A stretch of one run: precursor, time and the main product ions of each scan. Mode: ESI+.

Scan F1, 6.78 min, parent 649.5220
>50%: 338.2713	350.2198	609.3967	630.3237	610.4122	552.3445	181.1593
10-50%: 429.0808	251.2361	478.4664	307.1999	149.1308	245.2253	329.1330	607.4686	174.0675	369.2328	201.0090	411.1487	603.1747	355.2974	139.0841	268.1465	392.0053	260.2381	394.2663	211.1291	523.2288	634.5698	341.3033	342.0268	581.2499	601.5337	614.4572	215.0346	229.1518

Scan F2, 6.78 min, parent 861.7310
>50%: 291.1451	814.5153
10-50%: 147.1133	541.3760	566.3889	671.4791	254.1998	289.2180	303.2523	607.4257	692.5250	502.3205	477.3182	517.3940	727.4451	815.4443	249.1884	387.2141	389.2786	565.3821	606.4356	761.5047	845.6200	354.2609	237.1533	608.4459	718.5219	795.6051	846.5161	306.2790	338.2836	349.1910	531.3728	532.3695	586.4584	591.3349

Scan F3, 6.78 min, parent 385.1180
>50%: 367.3433	274.2673	109.0637
10-50%: 221.1343	243.1790	107.0914	224.1771	177.1519	368.2299	204.1759	264.8127

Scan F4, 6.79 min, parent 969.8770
>50%: 967.7158
10-50%: 672.4805	637.4835	353.2326	967.7590	671.4930	689.4921	688.3844	951.7171	686.3813	673.4864	969.8673	674.5023	687.4948	123.1175	685.3605	687.3795	627.4379	640.4988	335.2144

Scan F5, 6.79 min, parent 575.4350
>50%: 264.2699	162.1279	133.1018	167.1302	121.0994	151.1459	263.2328	245.2226	279.2271	81.0724
10-50%: 313.2758	79.0513	314.2697	449.9557	313.2576	151.0391	301.2243	161.1321

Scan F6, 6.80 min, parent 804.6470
>50%: 621.4854	745.4717
10-50%: 622.4888	746.4763	623.4833
<10%: 599.4964	600.5056	146.9820	509.3826	747.4763	615.5056	743.4589	766.5952	184.0739	507.3713	622.4514	111.1161	171.0990	477.8857	531.4022	81.0648	747.5320

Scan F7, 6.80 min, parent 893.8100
>50%: 614.4800	617.4775	615.4533	616.4642
10-50%: 613.4743	579.4407	598.5154	615.4792	557.4590	442.3166	599.4645	524.3682	875.7081	385.3505	545.4465	801.6685	616.4847	444.3575	613.5133	580.4383	602.4951	599.5060	600.4377	876.6921	337.2794	79.0548	243.2036	320.2303	337.2278	475.3676	878.6763	597.4393	857.7031	876.7327	185.1369	257.1885

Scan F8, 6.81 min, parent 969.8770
>50%: 967.7173	687.4771
10-50%: 672.4727	685.3734	688.4790	673.5042	686.3773	687.4387	671.4879	409.2488	800.6011	354.2332	520.3875	639.4862	630.3411	618.4603	655.4954	672.5406	657.4899	674.4747	638.4786	969.8741	687.4145	923.5644	353.2325	615.4661
<10%: 496.3757	883.6431	685.3374	761.5285

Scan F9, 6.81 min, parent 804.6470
>50%: 621.4863	745.4705
10-50%: 622.4838	746.4767
<10%: 623.4878	599.5004	493.3599	781.8414	786.3881	600.4988	507.3564	747.4738	86.0947	802.6467	216.9789	624.5034	509.3693	524.2948	629.4651	748.8286	601.5150	491.3505	525.2979	505.3584	746.4195	747.5004	86.0675	359.2990	519.2809	146.9816

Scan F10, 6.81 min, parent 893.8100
>50%: 615.4648	613.4748	337.2338	599.4904
10-50%: 277.2213	614.4879	521.4258	615.4411	337.2195	779.6259	579.4328	620.3890	319.2222	339.2792	596.4565	599.4512	93.0716	301.2234	597.4427	707.5843	277.1987	597.4095	630.4772	499.3742	600.5007	199.1466	601.4952	779.5787	891.6967	179.1312	543.4755	317.2370	578.4128	616.4559	239.1709	187.1438

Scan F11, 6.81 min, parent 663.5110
>50%: 551.3154	608.4070	495.2635
10-50%: 552.3384	495.2840	316.2649	149.0292	621.4074	349.2249	631.4841	246.1975	551.3550	607.3743	379.2471	528.4769	282.2482	491.3847	647.6244	647.5959	335.1716	609.3969	70.0693	327.0796	382.3551	509.3026	547.4751	608.3793	109.0981
<10%: 156.0070	353.1911	439.2039	495.2277	565.4692	648.6239	355.2862

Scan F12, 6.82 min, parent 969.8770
>50%: 967.7196	639.5012	638.4698	685.3718	353.2174
10-50%: 689.4924	687.3898	688.4743	673.4925	686.3760	687.5095	807.6190	968.0897	672.4757	353.2410	895.7544	806.5902	769.6010	584.4287	637.4794	321.2266	524.3721	950.6227	893.7515	675.4930

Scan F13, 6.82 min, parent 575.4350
>50%: 313.2722	162.1450
10-50%: 535.2854	220.2221	135.1214	319.2639	81.0723	264.2690

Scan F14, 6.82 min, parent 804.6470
>50%: 621.4825	622.4937
10-50%: 745.4650	746.4764	745.4944	747.4820
<10%: 599.4965	599.5225	502.3292	746.5244	772.6095	623.4724	146.9780	494.3365	617.5154	489.3455	468.2726	618.5280	621.5555	600.5013	455.3557	575.3927	683.4269	802.7256	616.6699	621.6931	181.0500	333.2678	623.5068	179.1361	620.4506

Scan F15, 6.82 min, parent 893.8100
>50%: 615.4597	579.4366	616.4589	613.4837	779.5920	599.4975	337.2321	796.6497
10-50%: 277.2061	599.4620	612.4719	597.4702	780.6261	385.3397	616.4870	304.2169	601.7318	135.1088	752.5657	338.2422	555.4355	580.4433	617.4978	725.6500	613.4482	157.1085	185.1252	712.4639	614.4761	515.4012	421.3114	596.4876	596.6104	614.4966	597.4371	108.0914

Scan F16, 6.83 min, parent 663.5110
>50%: 495.2628	496.2680	335.1521
10-50%: 293.2129	607.3900	551.3370	553.3223	552.3297	439.1864	551.5726	267.2401	551.2880	551.3210	245.1048	309.2371	508.1700	566.3408	646.6057	648.6316	477.2335	607.3630	255.2306	436.2866	618.4733	439.2026	93.0694	353.2675	547.3884	565.3351	623.4023	607.4133	608.3864	349.2192	468.2626	369.3398	608.0194

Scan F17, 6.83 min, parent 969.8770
>50%: 639.4983	355.2782	688.4780	353.2322	967.7146	685.3779
10-50%: 807.5854	939.6365	638.4811	674.5105	687.4108	123.1162	405.2846	880.6253	882.6512	673.5157	687.4858	967.5387	637.4744	868.4445	689.5571	191.1450	686.4630	375.2041	673.4826	354.2386	671.4902	683.5056	275.2049	486.3720	951.6849	182.0646	338.2764	571.3704	625.5807	660.5455

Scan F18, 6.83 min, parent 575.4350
>50%: 301.2047	283.0846	314.2729	558.5834	229.1552
10-50%: 129.0694	313.2670	264.2716	299.2605	245.2352	511.4485	330.2530	263.2551	282.2762	131.0886	147.1177	138.1304	123.1143	150.1004	81.0653	171.1199	245.2231	257.2487	287.2040

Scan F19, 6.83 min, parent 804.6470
>50%: 621.4805	745.4730	622.4883
10-50%: 599.4995	746.4674	383.2170	745.5039	620.8312	429.3109	559.3973	507.3630	623.4667	146.9830	746.4927	745.4352	105.0724	227.1335	623.5008
<10%: 493.3696	769.6336	771.6185	747.4991	137.0944	337.1936	201.0370	353.1718	621.2416	711.5431	747.4675	124.9986	768.5798	795.5420	213.1151	339.2872	600.4805	490.3521

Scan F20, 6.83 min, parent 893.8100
>50%: 599.4938	613.4664	614.4828	615.4683	86.0991	613.4969	616.4636	779.6074
10-50%: 579.4514	259.3270	875.6982	277.2100	596.4611	616.5160	337.2342	577.4079	875.7446	612.4680	721.5987	876.7184	337.2508	615.4480	337.2814	611.4765	780.6281	487.3733	304.2423	99.0840	600.4980	505.3921	522.4252	351.2529	83.0866	601.5174	477.3683	339.2852

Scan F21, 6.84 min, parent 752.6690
>50%: 262.2525	572.5365
10-50%: 573.5430	574.5505	497.3059	560.5422	590.5510	263.2468
<10%: 280.2609	263.2631	575.5577	658.8075	245.2224	600.4724	471.3388	184.0728	379.2883	328.3241	149.1352	561.5477	591.5441	217.1072	310.3076	95.0800	233.2225	601.4493	250.2510	555.5417	95.0872	328.3066	236.8969

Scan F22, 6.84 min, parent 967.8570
>50%: 685.3740	353.2272	951.2365	639.4802
10-50%: 913.2334	545.3809	340.2938	354.2330	712.4830	367.2063	685.4660	687.4874	688.4766	689.4885	664.4117	673.4984	671.4872	387.2372	461.1361	965.7128	686.4600	689.8372	687.4040	673.4572	794.5681	653.4534	887.7064	354.2705	492.3641	591.4951	617.4600	696.4813	951.1304	352.1194	227.1304	618.3689

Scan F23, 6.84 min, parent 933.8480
>50%: 637.4802	653.4730
10-50%: 638.4874	639.4866	636.4741

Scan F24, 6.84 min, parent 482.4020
>50%: 283.1754	89.0592
10-50%: 177.1087	133.0887	239.1446
<10%: 89.1195	90.0667	87.0404	177.2121	151.0967	151.1551	284.1768	414.2665	149.0169	444.1926	83.0852	213.0376	134.0866	240.1455	221.1471	466.3690

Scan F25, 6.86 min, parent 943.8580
>50%: 613.4837	491.3713	614.4868	353.2280
10-50%: 599.4727	647.6596	611.4962	599.5007	354.2355	631.5070	655.4901	431.3129	629.4703	638.4774	860.1938	347.1856	529.3948	631.4788	604.4536	612.8740	531.4164	491.4003	685.5035	648.4830	637.4805	489.3521	589.3605	685.4771	352.9250	873.6678	941.7102	688.4765	323.2699	599.5776	663.4320	505.4067

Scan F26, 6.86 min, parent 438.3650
>50%: 89.0592	133.0843	397.3438
10-50%: 239.1487	398.3501	396.4144	90.0674	335.1703	177.1102	211.2212
<10%: 87.0433	151.0956	223.1688	172.1161	194.8741	341.2239	201.1544	127.1154	186.1344	261.2699	358.1566	195.1175	217.1939	326.9052	298.2558	423.3379	137.1307	336.1721	352.1725	421.3333	255.2140	196.1719	210.1895

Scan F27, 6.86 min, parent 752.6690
>50%: 262.2511
10-50%: 572.5415	573.5440	263.2597
<10%: 590.5452	245.2276	263.2498	574.5417	560.5347	575.5500	574.5729	328.3259	497.2888	280.2724	561.5543	591.5605	497.3073	593.5059	451.3797	280.2567	250.2509	498.3018	184.0716

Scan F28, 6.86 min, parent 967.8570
>50%: 685.3740	353.2307	674.4965
10-50%: 217.2037	687.3809	671.4878	728.5062	621.5357	637.4799	340.2919	121.0988	633.5200	341.3033	342.3016	687.4767	685.4566	639.4907	965.6943	673.5048	643.2947	83.0116	606.5515	878.6275	949.7087	686.3818	596.3712	353.2141	485.3545	807.5482	689.4861	302.2572	672.4882	285.2737	417.1615	785.5450	245.2215

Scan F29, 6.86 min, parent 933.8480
>50%: 637.4791	653.4734	638.4781
10-50%: 635.4611	637.4491	639.4755	671.6274	653.4465	602.5144

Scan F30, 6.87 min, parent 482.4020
>50%: 133.0880	89.0601
10-50%: 283.1783	239.1465	373.2638	364.1766	283.1598	284.1781	195.1196	253.0902
<10%: 440.2346	381.3608	420.3530	444.2047	244.1722	459.1870	156.0683	441.2870

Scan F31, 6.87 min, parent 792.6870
>50%: 509.3911	228.1342	430.1874
10-50%: 346.7810	395.2247	301.2242	513.4120	757.5731	531.4018	515.3959	495.3547	135.1187	439.4073	379.2956	609.4996	209.1478	478.3720	527.3871	321.2132	341.2773	463.3774	489.4672	758.5656	185.1314	519.3623	262.2570	390.3310	590.4794

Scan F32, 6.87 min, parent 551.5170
>50%: 111.0437	513.3940	517.2281	121.1032	239.2249	279.2181
10-50%: 508.5394	85.1046	509.1500	233.2220	81.0758	517.1275	417.0223	109.1006	282.0542	483.3754	504.1431

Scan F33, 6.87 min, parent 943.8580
>50%: 491.3647	613.4800
10-50%: 353.2277	599.4981	261.2177	889.7060	491.3871	477.3611	614.4735	893.7272	600.4987	647.4969	155.0774	648.4871	293.2127	339.2917	597.4980	618.4994	489.3339	487.2063	548.4056	941.6884	354.2347	611.4678	924.7190
<10%: 413.3159	615.4677	599.5440	107.0804	121.0988	665.4324	277.2073	875.7039	899.6263	179.1434	378.0681

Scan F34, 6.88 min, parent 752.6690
>50%: 262.2523	572.5370
10-50%: 573.5394	497.3062	590.5466	574.5528	263.2560	560.5408
<10%: 575.5510	328.3194	250.2571	184.0692	245.2316	471.3424	561.5458	280.2682	264.2619	591.5421	119.0746	161.1365	263.2419	575.5782	352.3128	107.0927	397.3170	573.6411	455.3432

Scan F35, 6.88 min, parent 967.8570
>50%: 685.3901	353.2252	687.3962	671.4867
10-50%: 688.4770	339.2867	685.3553	687.4905	685.4567	266.2578	687.4651	685.2484	842.6124	417.2491	341.3041	686.3702	623.5135	607.5554	645.5282	655.4883	95.0522	473.1403	807.5925	918.7145	616.4813	369.8671	965.7149	604.6146	606.5673	405.1463	515.4278	879.6272	672.4697	794.9364	755.5523	965.6840

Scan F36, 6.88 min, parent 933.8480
>50%: 653.4675	637.4775	638.4835
10-50%: 637.4971	301.2216	319.2150	617.5289	621.5262	654.4540

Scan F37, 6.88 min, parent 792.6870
>50%: 437.3455	513.3929	338.3086	480.3892	591.5080	651.4225	509.2652	263.2341	337.2673	488.3739
10-50%: 495.3790	515.3845	86.1029	317.2955	487.3725	517.4299	123.0793	433.3423

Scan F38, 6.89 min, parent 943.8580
>50%: 353.2304	613.4738
10-50%: 599.5104	491.3779	629.4732	614.5074	614.4763	291.1771	519.3624	813.5878	354.2260	529.3903	220.1861	491.3587	855.6602	83.0864	137.1339	238.2171	631.5105	547.3911	597.4993	263.2397	535.3671	293.2169	145.0981	413.3182	943.8561	647.4883	547.4122	617.5244	924.7134	615.4898	278.2224	616.5145	610.4232	769.6024

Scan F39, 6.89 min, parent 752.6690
>50%: 262.2521
10-50%: 572.5382	574.5508	573.5416	263.2542
<10%: 590.5546	245.2250	573.5620	328.3215	250.2508	591.5612	497.2964	560.5430	97.1002	233.2274	590.5280	280.2585	280.2787	281.2669	443.3211	149.1322	575.5614	221.2184

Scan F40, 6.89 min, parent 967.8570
>50%: 685.3846	607.5493	606.5543	671.4962
10-50%: 685.4606	335.2090	687.4033	965.7277	341.3041	686.3757	353.2348	351.2131	653.4681	585.5792	179.1800	605.5417	607.5882	340.2929	339.2824	531.3925	637.4705	687.4758	689.4987	608.5689	878.6098	342.2980	613.5065	343.3163	896.8133	879.6255	688.4941	354.2227	354.2630	722.8564	817.6105	688.3874

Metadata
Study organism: Lecanicillium psalliotae
Instrument: Xevo TQ MS
Sample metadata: strain: H35
Project: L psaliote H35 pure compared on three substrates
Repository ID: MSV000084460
